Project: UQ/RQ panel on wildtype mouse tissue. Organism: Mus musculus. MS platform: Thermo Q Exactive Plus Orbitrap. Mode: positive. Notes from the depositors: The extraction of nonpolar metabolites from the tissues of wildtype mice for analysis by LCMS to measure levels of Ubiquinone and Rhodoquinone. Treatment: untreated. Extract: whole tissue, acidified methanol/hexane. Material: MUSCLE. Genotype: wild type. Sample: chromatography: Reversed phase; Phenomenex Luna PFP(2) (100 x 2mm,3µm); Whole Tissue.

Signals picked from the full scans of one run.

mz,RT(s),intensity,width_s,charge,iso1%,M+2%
653.549,587,2.5e4,5,-,-,-
651.536,587,3.1e4,9,-,-,-
815.560,587,3.9e4,15,-,-,-
750.535,587,2.1e4,16,-,-,-
813.683,587,3.7e4,14,-,-,-
629.549,588,3.6e4,15,-,-,-
818.591,588,2.4e4,17,1,53,-
841.573,588,5.5e4,15,1,42,-
816.556,588,3.0e4,8,-,-,-
813.545,588,5.3e4,31,-,-,-
747.503,588,2.3e4,13,1,68,-
803.450,590,2.5e4,8,1,51,-
888.571,591,2.2e4,35,-,-,-
941.488,591,2.9e4,9,-,-,-
789.616,593,4.1e4,1,-,-,-
816.558,595,2.4e4,7,-,-,-
810.609,600,2.9e4,2,-,-,-
771.515,601,4.8e4,5,-,-,-
909.546,601,4.3e4,5,1,61,36
772.515,601,2.3e4,7,-,-,-
786.485,602,3.1e4,5,-,-,-
810.615,602,2.5e4,1,-,-,-
769.492,602,2.3e4,5,1,53,-
834.512,602,2.4e4,3,1,47,-
810.601,603,2.5e4,48,-,-,-
767.570,604,2.2e4,3,-,-,-
669.421,606,4.5e4,1,1,36,-
620.440,606,4.3e4,5,-,-,-
817.465,606,4.2e4,1,-,-,-
713.446,606,3.6e4,1,-,-,-
708.497,606,3.4e4,1,-,-,-
857.759,606,2.8e4,1,-,-,-
757.464,606,2.4e4,1,-,-,-
813.675,610,2.6e4,2,-,-,-
813.683,613,3.3e4,17,-,-,-
813.677,616,2.5e4,1,-,-,-
680.483,619,4.8e4,1,-,-,-
773.443,619,4.2e4,1,-,-,-
686.397,619,3.2e4,1,1,32,-
817.460,619,2.9e4,1,-,-,-
713.447,619,2.8e4,1,-,-,-
773.440,625,4.8e4,1,1,51,-
857.762,625,3.6e4,1,-,-,-
713.446,625,3.5e4,1,1,49,-
817.466,625,3.4e4,1,-,-,-
680.483,625,2.8e4,1,-,-,-
752.523,625,2.3e4,8,-,-,-
670.425,625,2.0e4,1,-,-,-
813.685,625,2.8e4,1,-,-,-
813.544,626,3.0e4,3,-,-,-
857.758,627,3.7e4,1,1,46,-
680.482,627,3.2e4,1,-,-,-
881.757,627,2.7e4,1,-,-,-
855.743,627,2.5e4,1,-,-,-
883.776,627,2.2e4,1,-,-,-
813.680,629,3.3e4,29,-,-,-
813.554,629,2.8e4,2,-,-,-
816.703,629,4.5e4,3,-,-,-
669.420,630,4.5e4,1,-,-,-
773.437,630,4.4e4,1,1,44,-
686.395,630,3.9e4,1,1,40,-
680.483,630,3.4e4,1,-,-,-
857.758,630,3.4e4,1,-,-,-
817.464,630,3.1e4,1,-,-,-
730.423,630,2.7e4,1,-,-,-
816.709,630,4.1e4,5,-,-,-
813.543,630,3.1e4,5,-,-,-
816.713,636,3.5e4,2,-,-,-
813.547,637,3.0e4,4,-,-,-
816.700,638,3.8e4,4,-,-,-
813.544,640,2.8e4,2,-,-,-
680.483,641,3.7e4,1,1,41,-
767.558,641,2.6e4,38,-,-,-
816.705,642,4.2e4,6,-,-,-
813.552,643,3.0e4,12,-,-,-
816.711,645,4.3e4,4,-,-,-
625.393,646,5.4e4,1,1,26,-
601.522,646,5.2e4,2,1,47,-
669.421,646,4.3e4,1,1,43,-
817.466,646,3.7e4,1,1,40,-
713.444,646,3.0e4,1,1,39,-
604.536,646,2.8e4,9,-,-,-
861.507,646,2.8e4,1,-,-,-
757.464,646,2.5e4,1,-,-,-
816.711,646,4.1e4,19,-,-,-
813.685,647,2.6e4,1,1,36,-
813.540,650,2.3e4,2,-,-,-
813.683,650,2.1e4,2,1,30,-
680.483,655,2.7e4,3,1,48,-
857.757,656,3.3e4,1,-,-,-
757.466,656,2.7e4,3,-,-,-
855.746,656,2.6e4,1,-,-,-
601.525,656,2.4e4,3,1,47,-
774.440,656,2.1e4,2,-,-,-
817.464,656,3.7e4,4,-,-,-
713.445,656,3.5e4,3,-,-,-
730.420,656,2.5e4,4,-,-,-
773.441,657,4.0e4,1,-,-,-
813.685,657,2.1e4,2,1,31,-
625.392,657,4.7e4,4,-,-,-
